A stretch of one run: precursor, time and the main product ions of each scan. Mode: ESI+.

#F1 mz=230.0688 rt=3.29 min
105.0335; 100
106.0407; 14
123.0130; 6
123.0720; 4
131.0013; 6
132.1625; 5
149.0603; 25
149.9366; 4
150.0564; 29
160.9646; 4
160.9945; 25
163.0235; 6
179.0000; 10
181.0399; 6
193.1524; 5
197.0120; 26
198.9815; 5
199.0540; 8
206.9660; 6
207.0581; 9
211.0973; 8
212.0975; 15
213.0704; 6
213.0982; 8
215.0196; 43
216.0225; 4
225.0791; 4
230.0689; 47

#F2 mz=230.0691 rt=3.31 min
99.0490; 17
100.9906; 29
104.9985; 16
105.0354; 100
125.0974; 17
149.0582; 23
150.0644; 65
160.9911; 17
162.9841; 13
163.0107; 9
163.0267; 18
164.0258; 14
169.1220; 13
178.9951; 17
193.1803; 10
196.9634; 10
196.9985; 40
207.0437; 28
211.0328; 19
211.1580; 14
212.1011; 51
213.1087; 13
213.1337; 21
215.0242; 62
216.0304; 20
219.0492; 9
225.0668; 10
230.0656; 90

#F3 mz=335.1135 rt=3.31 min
99.0488; 40
149.0617; 43
150.0612; 52
170.0530; 41
190.9786; 65
195.0696; 39
207.0981; 38
215.0016; 70
225.0485; 46
230.0571; 100
232.0692; 52
234.0709; 51
235.1000; 55
239.0904; 41
243.1493; 43
277.1122; 75
285.0497; 52
286.0761; 40
293.1706; 38
294.9747; 80
299.1188; 58
307.0774; 53
317.1337; 50
317.1768; 42
319.2090; 57
333.0795; 52
333.1458; 58
333.1628; 57

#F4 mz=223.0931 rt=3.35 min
95.0909; 8
123.0807; 2
127.0686; 3
129.0624; 2
143.0927; 4
150.0207; 1
159.9720; 3
163.0913; 4
165.0947; 3
173.9365; 3
183.1057; 4
184.0993; 3
186.0862; 2
187.1152; 1
205.0860; 3
205.1264; 3
207.1473; 3
217.0634; 7
218.0958; 3
223.0911; 100

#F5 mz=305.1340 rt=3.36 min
105.0243; 3
113.0611; 4
137.1024; 3
145.0761; 6
149.0563; 5
152.9871; 4
153.0879; 4
169.0828; 3
186.0346; 4
187.1514; 4
192.0852; 4
205.0675; 3
237.0623; 4
241.1230; 4
244.0323; 4
262.0885; 4
265.0335; 3
265.1463; 8
267.1205; 4
267.1953; 3
276.1295; 3
277.0663; 3
283.0364; 3
289.0939; 3
292.1288; 5
297.0403; 3
303.1371; 9
305.1301; 100

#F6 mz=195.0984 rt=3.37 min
94.0775; 6
102.9684; 8
133.0830; 17
137.0549; 14
137.0977; 12
159.1200; 14
177.0587; 10
185.9638; 12
190.9882; 13
195.0958; 100

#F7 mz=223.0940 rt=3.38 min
95.0535; 14
97.0260; 9
99.0488; 5
111.0780; 7
113.0580; 9
163.1139; 11
164.1302; 10
165.0807; 11
181.1183; 7
187.1106; 7
192.1101; 6
205.1249; 9
207.1347; 14
223.0911; 100

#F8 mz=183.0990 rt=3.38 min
95.0907; 8
96.9351; 8
113.1324; 9
119.0817; 9
123.0364; 6
125.0492; 8
137.0818; 12
137.1317; 10
159.9688; 26
165.1029; 9
167.1057; 13
183.0992; 100

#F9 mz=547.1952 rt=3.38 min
133.9646; 2
145.0892; 2
151.0737; 2
177.0392; 2
187.1349; 2
207.1324; 2
233.0774; 22
233.1134; 2
234.0808; 2
235.0837; 4
267.1450; 2
305.1405; 3
307.1577; 2
323.0931; 2
335.1422; 3
335.1896; 3
337.0344; 5
337.1013; 100
337.1620; 3
337.1965; 3
337.9753; 2
338.1090; 26
338.1588; 2
339.0960; 3
339.1136; 4
378.1245; 2
533.2482; 2
536.1313; 2

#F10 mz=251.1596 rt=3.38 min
95.0154; 9
95.0824; 9
99.0393; 11
105.0706; 12
109.0597; 9
113.0472; 6
123.0875; 10
139.0182; 8
139.0687; 9
164.1132; 12
173.0574; 9
177.0884; 8
187.1443; 10
191.0862; 5
195.0970; 8
205.1291; 7
205.1588; 8
207.1209; 7
209.1511; 7
214.1681; 8
217.0702; 9
229.0665; 12
229.0887; 8
235.1784; 9
245.0663; 8
247.0572; 7
251.1579; 100

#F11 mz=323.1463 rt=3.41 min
97.0624; 14
98.0750; 10
99.0843; 13
109.0938; 8
111.0486; 9
127.1141; 33
129.0558; 10
143.0708; 12
155.1800; 11
165.0957; 12
166.0816; 12
169.0670; 13
174.0670; 10
175.0298; 9
207.1000; 13
235.0523; 8
247.2402; 9
253.1178; 10
261.1915; 11
265.1507; 10
265.2455; 9
277.1862; 12
289.9967; 13
293.1851; 10
305.1096; 12
321.1352; 26
321.2560; 9
323.1493; 100

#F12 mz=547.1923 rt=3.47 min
134.0247; 2
159.0577; 2
167.0711; 2
181.0393; 2
191.0707; 2
213.0828; 2
232.0813; 2
233.0804; 13
234.0782; 6
241.1617; 2
249.0971; 3
249.1528; 2
267.1565; 2
274.0406; 2
277.1086; 2
278.0990; 2
280.1609; 2
291.1566; 2
319.2359; 2
335.1786; 4
336.7827; 2
337.1040; 100
338.1077; 16
355.1198; 2
372.0819; 2
376.0125; 2
456.3074; 2
469.1876; 2

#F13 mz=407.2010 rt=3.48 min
111.0834; 6
113.0041; 6
153.0772; 9
180.0762; 13
181.0483; 21
183.0668; 8
191.0720; 12
208.0763; 27
226.0771; 8
227.0519; 7
227.0819; 8
237.0772; 8
246.1309; 7
249.1419; 20
266.1197; 6
317.1067; 7
339.1169; 6
355.1274; 7
355.1717; 7
357.1334; 6
357.2198; 7
369.1364; 7
372.1892; 8
373.1980; 7
389.1870; 8
390.1845; 8
405.1885; 26
407.2045; 100

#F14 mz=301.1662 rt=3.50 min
95.0501; 22
96.0830; 24
123.0749; 48
155.0689; 31
155.1052; 22
163.1104; 26
167.0970; 32
176.9940; 36
177.1086; 20
182.9879; 27
183.0916; 20
191.0361; 24
205.1207; 27
209.0482; 26
209.1173; 24
218.1249; 24
225.0627; 31
227.1336; 38
237.0559; 24
240.0900; 22
247.1437; 25
249.1215; 21
265.0738; 24
267.1557; 25
267.1945; 23
276.0457; 36
276.1090; 31
283.1565; 100

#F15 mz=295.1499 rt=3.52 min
95.0867; 9
124.0333; 9
125.0931; 7
145.0988; 7
149.0975; 7
155.0720; 7
165.0850; 12
183.1049; 15
194.1725; 11
195.1071; 6
197.0187; 7
217.1175; 6
255.2392; 8
257.2315; 8
260.1659; 6
273.0689; 8
275.1712; 6
275.1978; 7
277.0932; 8
277.1451; 8
277.1638; 11
277.2118; 6
279.2423; 9
293.0074; 10
293.1187; 9
293.1495; 8
293.1873; 16
295.1490; 100

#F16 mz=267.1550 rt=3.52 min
95.0478; 3
95.0874; 3
133.0921; 2
139.0769; 3
151.0385; 3
153.0617; 4
172.1231; 3
182.0633; 2
198.0948; 3
201.0674; 2
203.1367; 3
207.1309; 5
208.0952; 3
209.1597; 2
220.2109; 2
231.0817; 3
231.8382; 1
233.0470; 2
243.0637; 1
245.0519; 3
249.1523; 3
249.1846; 2
251.1871; 3
263.0840; 3
265.0597; 3
265.0937; 2
267.1551; 100

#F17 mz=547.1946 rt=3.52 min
85.0676; 3
133.0858; 7
163.0408; 3
168.0729; 3
221.1569; 5
233.0806; 14
234.0603; 5
234.0871; 6
245.0857; 3
267.1616; 4
277.0990; 4
289.1463; 3
291.1632; 4
305.1335; 5
306.1479; 4
317.1246; 4
323.1361; 3
335.0973; 3
337.0197; 5
337.1064; 100
337.2126; 3
338.1076; 17
345.0639; 3
347.1379; 9
365.1396; 5
473.2773; 3
545.1387; 4
545.2031; 4

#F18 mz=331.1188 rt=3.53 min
97.0224; 9
99.0469; 12
109.0972; 9
127.1204; 12
149.0586; 100
155.1023; 10
165.1411; 11
175.1391; 9
181.0695; 15
189.1143; 11
189.1293; 9
198.1239; 9
221.0964; 10
224.1232; 11
236.0621; 10
239.1072; 9
276.1651; 11
277.0892; 10
284.1116; 11
293.2088; 9
295.1982; 11
297.1771; 13
311.1209; 12
311.2250; 9
313.1032; 8
314.2220; 9
329.1054; 10
331.1145; 24

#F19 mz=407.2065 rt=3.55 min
105.0345; 6
149.0601; 8
184.1054; 7
186.0394; 6
191.0722; 6
194.1011; 6
206.1221; 8
209.0818; 14
209.1151; 7
210.1035; 5
233.0798; 12
235.1069; 6
235.1358; 7
241.0535; 9
249.1123; 12
269.1526; 7
289.1334; 8
313.2187; 5
327.0714; 7
356.1784; 5
369.2129; 6
373.1490; 7
373.1770; 6
389.2011; 6
390.2014; 7
391.2447; 8
405.1953; 27
407.2053; 100

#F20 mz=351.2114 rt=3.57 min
109.0655; 11
123.0745; 9
171.1178; 13
177.0970; 10
178.0898; 10
180.1173; 9
191.1484; 16
193.1157; 17
207.1283; 10
215.1454; 10
217.0615; 10
229.0774; 19
249.1471; 13
264.1347; 13
267.1589; 11
273.1478; 11
277.2195; 11
285.0536; 11
290.1858; 11
291.1660; 12
297.1829; 15
307.1647; 9
308.1277; 9
311.1160; 10
321.1396; 16
333.2092; 25
349.1285; 15
349.1891; 100

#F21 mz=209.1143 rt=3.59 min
84.9562; 7
91.0353; 7
99.0427; 6
105.0085; 7
105.0307; 13
105.1094; 4
123.0478; 9
123.0843; 6
123.1178; 10
133.1032; 9
136.1103; 7
148.0544; 2
149.0613; 82
153.0776; 7
153.0932; 7
173.1437; 9
177.0441; 5
181.0862; 7
191.1440; 7
191.1774; 4
203.0647; 8
209.1145; 100

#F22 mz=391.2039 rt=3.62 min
107.0808; 10
109.0961; 8
165.0965; 7
193.1387; 8
199.0924; 11
207.0620; 7
217.0933; 10
222.1220; 9
233.0751; 12
245.0750; 8
247.1364; 13
249.1378; 14
251.1284; 9
315.1920; 9
319.1957; 8
329.2144; 13
348.0464; 7
349.2147; 10
350.8998; 7
357.1181; 8
365.1751; 12
371.1647; 7
373.1898; 15
374.1915; 12
389.0548; 8
389.1455; 15
389.1877; 26
391.2027; 100

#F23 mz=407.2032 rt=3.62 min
109.1002; 7
127.0770; 7
141.0738; 6
143.1079; 6
171.1192; 8
179.1011; 6
184.9362; 7
189.1018; 6
207.0648; 12
224.1192; 8
225.0181; 8
233.0683; 7
233.1109; 7
238.1357; 6
251.1095; 17
257.0207; 6
258.0423; 7
267.0963; 7
275.0649; 8
309.1676; 8
310.1823; 6
335.1600; 6
389.1663; 6
389.2117; 13
401.6511; 6
405.1830; 32
405.2248; 18
407.1999; 100

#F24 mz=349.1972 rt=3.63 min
105.0200; 3
121.0656; 3
123.0717; 3
157.0944; 2
159.0875; 4
171.0756; 3
171.1023; 2
200.0903; 2
211.1028; 3
211.1247; 7
230.0731; 3
235.1244; 2
239.0659; 2
252.9217; 3
265.1124; 3
267.1511; 3
279.1854; 2
293.1313; 4
299.3633; 2
311.0461; 2
313.1581; 2
329.2141; 2
333.1747; 6
345.0613; 2
347.1392; 4
347.1863; 13
347.2538; 2
349.1961; 100

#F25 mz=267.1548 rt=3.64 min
100.0496; 4
119.0949; 5
161.0629; 4
171.0612; 5
171.1124; 5
177.1180; 5
185.0468; 8
199.0362; 3
206.0951; 5
207.0784; 4
207.0948; 3
231.1335; 5
239.0984; 4
244.9442; 4
245.0752; 4
246.0439; 4
248.0894; 7
249.1153; 4
249.1487; 8
249.2216; 5
249.9162; 3
250.0715; 5
250.1101; 3
251.1621; 6
251.2341; 5
265.1406; 8
265.2228; 3
267.1584; 100

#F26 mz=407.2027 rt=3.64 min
99.0427; 5
172.0362; 8
193.0711; 7
207.0705; 6
207.1671; 7
223.0988; 7
233.1177; 8
235.0783; 7
235.1011; 6
237.0782; 7
251.1308; 34
252.1269; 10
257.0627; 6
269.1635; 5
285.0373; 6
291.1861; 5
293.1232; 13
306.1357; 6
324.1537; 6
339.2204; 5
347.1749; 8
355.2219; 5
372.2224; 6
389.1832; 14
391.2383; 7
392.1872; 5
405.1825; 25
407.2009; 100

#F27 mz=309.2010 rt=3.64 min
85.0609; 22
95.0808; 29
109.0631; 25
123.0817; 63
133.0968; 27
141.1017; 34
151.0822; 22
153.1332; 28
169.0198; 22
177.0904; 33
191.0611; 24
205.0979; 25
233.1477; 27
234.9712; 22
248.0908; 29
251.1198; 24
267.9651; 36
273.1786; 23
275.1956; 38
285.1390; 30
291.1641; 39
291.2010; 23
293.1426; 31
293.2167; 38
305.0773; 24
307.1455; 23
307.1750; 28
309.2033; 100

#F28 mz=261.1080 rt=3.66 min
99.0627; 6
102.0498; 10
108.0946; 8
126.1063; 11
161.1351; 8
167.1344; 9
177.0335; 7
205.0394; 10
207.1331; 10
223.1268; 8
225.0936; 8
227.1708; 10
231.0482; 11
240.0854; 10
243.1132; 10
261.1091; 100

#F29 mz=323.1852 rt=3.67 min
139.0702; 29
143.1026; 26
145.1013; 26
153.0975; 25
159.1200; 42
163.1099; 33
167.0592; 25
169.0667; 27
179.1128; 26
183.1249; 32
195.1029; 32
217.0734; 26
222.1071; 30
231.0824; 29
238.1204; 25
239.1279; 33
241.1149; 27
245.1342; 29
247.2143; 34
249.1474; 54
259.1696; 25
287.0681; 37
295.1516; 26
305.1641; 30
306.1632; 31
307.1606; 44
321.1209; 100
321.1627; 87

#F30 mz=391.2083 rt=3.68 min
109.0629; 16
125.0530; 25
126.0565; 21
149.0207; 21
149.0861; 16
150.0603; 18
163.0741; 16
165.0854; 19
168.1265; 16
185.0227; 20
189.0953; 18
217.0680; 17
217.1512; 17
239.1179; 16
245.1346; 30
249.0613; 17
249.1199; 20
269.0907; 20
275.1546; 25
298.1461; 17
333.1660; 17
350.0449; 18
371.1602; 16
373.1902; 40
375.1914; 15
389.1249; 16
389.2120; 48
389.2476; 100

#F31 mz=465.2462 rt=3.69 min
97.0279; 9
121.1003; 9
143.1002; 9
155.1011; 7
177.0977; 11
203.0714; 9
211.1267; 8
219.0914; 8
223.0936; 10
227.1359; 8
233.0865; 8
234.0606; 8
245.1512; 9
251.1275; 8
261.1000; 9
267.1475; 9
271.0793; 8
323.1219; 8
348.1577; 7
349.1697; 8
362.1608; 7
447.1948; 8
448.2284; 7
449.1752; 11
449.1969; 11
463.2007; 10
463.2434; 26
465.2512; 100

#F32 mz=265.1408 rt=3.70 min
93.0569; 6
107.0489; 7
129.0716; 4
135.0660; 5
140.0813; 7
165.0862; 5
174.0711; 4
177.0503; 4
179.0654; 7
179.1355; 5
180.0549; 5
189.1352; 6
192.0732; 8
193.1136; 5
196.0929; 7
203.1561; 6
205.0552; 6
205.1635; 5
207.0964; 11
209.1217; 4
221.1497; 7
229.1007; 4
229.1504; 6
237.0837; 6
247.1699; 10
249.1015; 5
249.1444; 8
265.1379; 100

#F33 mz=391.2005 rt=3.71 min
105.0322; 11
163.1353; 10
171.1019; 10
185.0834; 17
187.1031; 12
189.0820; 10
189.1093; 27
192.0700; 10
199.1439; 10
203.0930; 41
207.0984; 11
217.0639; 13
217.1293; 10
222.1412; 13
227.1205; 46
228.1271; 28
233.0663; 14
245.1362; 34
251.1250; 21
269.1396; 10
322.1117; 10
333.1542; 12
373.1684; 42
373.2398; 10
374.1985; 13
389.1565; 14
389.1984; 31
389.2469; 100

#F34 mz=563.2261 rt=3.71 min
163.0743; 12
178.0680; 7
179.0683; 8
194.0585; 9
196.0686; 9
221.0901; 8
234.1225; 8
249.1121; 23
267.1607; 9
293.1679; 10
321.1362; 8
323.1492; 8
335.2011; 8
337.0572; 10
337.1065; 100
338.0636; 9
338.0954; 13
353.1500; 7
365.1187; 9
367.1505; 8
405.1604; 11
407.2152; 10
408.1414; 9
436.3331; 8
485.2364; 8
490.3647; 11
547.3087; 9
549.2669; 9

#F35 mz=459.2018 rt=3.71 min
93.0633; 26
99.0410; 18
103.0410; 31
149.0288; 22
151.0772; 34
160.1104; 17
165.1034; 20
165.1215; 20
167.1229; 17
171.0995; 21
175.1519; 21
177.1134; 30
185.1226; 17
227.1177; 17
233.0773; 100
237.1582; 18
249.0952; 18
297.1264; 19
299.1065; 17
385.1912; 17
405.2024; 19
423.2390; 23
425.2599; 20
440.2157; 18
441.2050; 30
443.2269; 25
457.1222; 25
457.2232; 20

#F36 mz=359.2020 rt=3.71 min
95.0399; 20
102.0934; 15
105.0153; 23
105.0380; 21
125.0521; 19
132.1004; 19
133.1022; 24
137.0975; 19
143.1086; 28
163.0767; 100
164.0704; 19
175.0990; 23
179.1503; 17
181.1266; 16
193.1150; 15
203.1299; 19
209.1108; 15
217.1431; 15
254.1011; 26
281.1315; 14
281.1693; 19
283.1129; 15
286.1090; 13
287.1639; 15
305.1540; 15
323.2224; 15
339.1387; 19
357.1101; 17

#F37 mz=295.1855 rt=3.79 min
91.0527; 23
96.0457; 18
99.0451; 14
99.0836; 15
123.0804; 21
125.0927; 21
149.0986; 18
153.0523; 21
155.1172; 15
169.1290; 21
173.1356; 14
179.1082; 19
184.1661; 14
186.0874; 16
193.1335; 15
193.1621; 15
197.1224; 27
198.1285; 14
209.1182; 100
210.1193; 41
221.1494; 26
235.0794; 15
255.2338; 24
277.1480; 20
277.2168; 37
289.1014; 27
293.1731; 33
295.1888; 65

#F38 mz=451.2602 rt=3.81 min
95.0836; 13
133.0964; 11
183.0954; 17
185.0648; 12
189.1237; 12
193.1200; 13
209.0767; 21
242.1126; 11
245.1426; 12
249.1023; 12
251.0250; 13
251.1232; 20
283.0757; 14
291.1650; 11
335.1461; 12
337.1206; 13
390.1774; 14
393.1923; 13
393.2054; 14
393.2552; 13
399.2773; 11
413.2718; 10
415.2203; 11
431.2177; 17
433.0656; 12
435.2716; 14
449.2163; 100
449.2474; 88

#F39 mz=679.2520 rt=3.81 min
81.0281; 4
91.0575; 3
93.0631; 4
245.1568; 3
299.1127; 5
311.2154; 3
335.1417; 4
335.1787; 16
337.1055; 39
337.1873; 3
338.1035; 15
341.1639; 4
351.1147; 3
351.2159; 11
352.2100; 5
353.2035; 4
363.1761; 5
363.2088; 3
365.0042; 5
365.1340; 100
366.1415; 26
367.1621; 6
367.2128; 6
375.1753; 3
433.2228; 4
445.1273; 3
668.0779; 3
676.3868; 3

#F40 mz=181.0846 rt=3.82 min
99.0370; 16
102.0569; 10
105.0357; 6
111.0460; 10
121.0670; 8
134.9797; 3
135.0785; 18
141.9577; 7
162.0351; 8
163.0797; 13
164.0805; 8
181.0837; 100

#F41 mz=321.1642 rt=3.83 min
109.0658; 9
137.0988; 9
153.0912; 8
160.9845; 8
175.1004; 8
176.0919; 8
181.0470; 7
192.0765; 7
203.0592; 18
204.0692; 9
207.1030; 6
207.1423; 12
222.0753; 8
238.1141; 7
246.0827; 8
257.0701; 7
261.0972; 12
262.0894; 7
265.1399; 7
283.0331; 10
283.1258; 8
287.1645; 7
289.1058; 6
302.1408; 9
305.1784; 9
319.1641; 16
319.2302; 7
321.1634; 100

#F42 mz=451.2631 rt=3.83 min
107.0848; 4
127.0802; 4
157.0867; 4
160.1201; 4
199.1082; 4
211.1434; 6
213.1208; 4
217.0926; 4
227.1224; 5
231.1175; 7
232.1206; 4
233.0682; 5
246.1385; 4
251.1122; 4
261.1168; 5
275.1443; 9
291.1397; 5
299.1276; 4
335.1642; 6
396.2140; 5
431.1903; 10
431.2233; 12
432.2313; 7
433.2436; 6
449.1191; 5
449.1643; 4
449.2421; 51
451.2653; 100

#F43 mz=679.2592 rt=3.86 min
123.0216; 3
161.0569; 3
190.0624; 3
207.1350; 4
213.0483; 3
225.0791; 3
289.0710; 3
335.1787; 31
336.1868; 12
337.0491; 9
337.1034; 64
337.1772; 4
338.0984; 7
351.1727; 4
351.2109; 20
357.2475; 3
363.1729; 5
363.2029; 6
365.1299; 100
366.0879; 3
366.1391; 18
367.1671; 5
367.1940; 3
368.2091; 3
435.0605; 3
467.2252; 3
677.3372; 3
679.2603; 6

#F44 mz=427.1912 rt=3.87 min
95.0873; 5
127.0780; 5
135.1167; 4
143.0643; 4
160.9941; 5
173.0509; 4
179.0549; 4
195.0905; 5
199.0960; 7
209.0806; 11
209.1476; 5
211.1341; 4
217.1062; 7
235.1340; 5
239.1154; 5
265.1437; 6
296.0995; 4
297.0478; 4
299.1823; 6
303.0455; 4
309.1072; 4
313.2414; 5
375.1866; 5
409.2119; 6
409.2354; 7
411.2488; 5
425.2122; 17
427.1934; 100

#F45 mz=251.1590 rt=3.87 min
111.0783; 6
121.0542; 7
128.0812; 6
169.1160; 4
173.1345; 4
189.0819; 7
193.0361; 3
218.0514; 4
233.0132; 4
233.1227; 6
235.0774; 6
235.1262; 5
235.1663; 6
235.2129; 4
236.1616; 2
237.0666; 4
245.1135; 6
247.0224; 3
251.1585; 100

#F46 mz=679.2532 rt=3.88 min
93.0696; 3
108.0534; 3
205.0473; 4
211.0593; 4
257.1532; 3
267.1449; 4
301.0646; 4
335.1732; 17
336.1836; 6
336.9442; 4
337.0356; 7
337.1042; 36
337.1956; 5
338.1078; 7
339.1820; 4
346.2195; 3
349.1623; 4
351.1869; 4
363.0545; 3
364.1031; 3
364.2158; 4
365.1345; 100
365.1930; 8
366.1403; 26
367.1978; 3
407.1695; 3
677.3092; 4
677.4011; 4

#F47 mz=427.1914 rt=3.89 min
164.0760; 2
167.0710; 4
167.0991; 3
171.1156; 3
183.0717; 2
199.1067; 3
209.0832; 5
209.1207; 3
211.1407; 3
246.1357; 2
249.1414; 3
249.1864; 3
263.0699; 3
265.1313; 2
293.1507; 3
294.0791; 3
335.2189; 3
341.0786; 2
383.2125; 3
391.1825; 4
391.2294; 5
403.1617; 3
409.2464; 3
411.2715; 4
425.1376; 5
425.1932; 13
425.2532; 10
427.1949; 100

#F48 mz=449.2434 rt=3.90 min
155.1154; 33
165.0120; 30
165.0872; 42
177.0579; 36
189.0887; 29
201.0911; 21
209.1171; 23
213.1141; 22
227.1198; 70
231.1115; 35
233.0903; 28
234.0963; 29
245.1394; 84
248.0932; 25
249.0638; 24
249.1486; 38
263.1220; 22
273.0774; 23
275.1526; 29
277.1100; 29
337.1040; 32
339.1418; 22
349.1970; 56
352.1626; 22
413.2122; 46
431.2235; 100
447.1875; 63
447.2413; 61

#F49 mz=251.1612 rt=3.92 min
111.0725; 3
135.1024; 5
153.0743; 6
165.1113; 3
167.1037; 5
187.1348; 4
191.1066; 11
195.0540; 5
201.0852; 4
203.0878; 4
205.1465; 4
209.0643; 4
215.0740; 2
219.1036; 5
229.0785; 5
231.0507; 3
233.0811; 4
234.1320; 5
236.8392; 1
243.0630; 3
247.0809; 5
248.0771; 4
251.1607; 100

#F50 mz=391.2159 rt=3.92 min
97.0984; 17
125.0928; 12
147.0673; 12
149.0230; 16
157.0839; 21
163.0665; 14
175.1044; 24
203.1276; 18
217.0920; 15
217.1460; 77
227.1231; 16
231.1230; 19
232.1233; 25
233.0797; 16
233.1111; 16
245.1348; 21
261.1174; 14
263.0740; 13
337.2372; 12
351.1769; 12
355.2082; 24
356.2021; 16
373.2215; 100
374.1790; 12
374.2263; 24
375.2042; 18
389.1292; 14
389.1925; 61

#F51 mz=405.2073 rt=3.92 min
123.0855; 23
125.1001; 40
165.0938; 20
179.1035; 19
187.0952; 33
195.1247; 21
210.1600; 18
213.1108; 21
217.1111; 24
217.1388; 44
233.0699; 38
243.1187; 56
245.1458; 36
246.1627; 22
249.1049; 18
261.1375; 24
299.0433; 22
307.1546; 25
321.0626; 22
329.2583; 21
339.2155; 25
367.2207; 33
373.2262; 18
385.2266; 100
387.2030; 70
388.1764; 22
403.1989; 61
403.2432; 27

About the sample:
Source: Homo sapiens
Acquired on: maXis
Study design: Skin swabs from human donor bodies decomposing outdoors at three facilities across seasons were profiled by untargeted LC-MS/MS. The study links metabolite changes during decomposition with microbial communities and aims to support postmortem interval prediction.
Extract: 80% methanol
Method: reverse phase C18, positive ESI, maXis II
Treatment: decomposition of donor body outdoors
Clinical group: deceased
Material: skin swab
Title: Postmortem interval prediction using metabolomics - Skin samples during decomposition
